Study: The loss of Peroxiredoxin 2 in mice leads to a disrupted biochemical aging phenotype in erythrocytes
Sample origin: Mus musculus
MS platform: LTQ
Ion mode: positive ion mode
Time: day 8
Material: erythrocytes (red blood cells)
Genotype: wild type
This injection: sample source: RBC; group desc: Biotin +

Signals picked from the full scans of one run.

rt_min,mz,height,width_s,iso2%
5.16,477.9,5.3e4,6,-
5.16,329.2,5.1e4,5,-
5.16,621.5,3.3e4,6,-
5.16,322.2,2.7e4,9,-
5.16,786.3,2.5e4,4,-
5.16,481.0,2.2e4,3,-
5.16,699.5,2.2e4,3,-
5.16,904.3,1.9e4,4,-
5.16,493.3,1.7e4,5,-
5.16,781.2,1.4e4,3,-
5.16,552.6,1.3e4,2,-
5.16,675.0,1.3e4,3,-
5.16,788.6,1.2e4,3,-
5.17,794.2,6.7e4,4,-
5.17,243.2,6.7e4,2,-
5.17,292.2,6.3e4,2,-
5.17,700.5,5.8e4,4,-
5.17,478.9,5.5e4,2,-
5.17,856.1,5.2e4,5,-
5.17,505.3,5.1e4,3,-
5.17,244.1,4.8e4,2,-
5.17,695.0,4.7e4,2,-
5.17,754.4,4.5e4,3,-
5.17,695.6,4.0e4,4,-
5.17,289.0,3.7e4,4,-
5.17,504.3,3.6e4,3,-
5.17,275.2,3.4e4,3,-
5.17,506.1,3.1e4,4,-
5.17,858.6,3.0e4,2,-
5.17,815.7,2.0e4,2,-
5.17,593.4,1.5e4,4,-
5.17,269.2,5.7e4,5,-
5.17,350.4,5.6e4,2,-
5.17,468.5,4.2e4,2,-
5.17,616.4,3.4e4,2,-
5.17,351.3,3.1e4,3,-
5.17,540.4,2.3e4,7,-
5.17,587.5,1.9e4,7,-
5.17,553.4,1.4e4,2,-
5.17,113.2,1.1e4,2,-
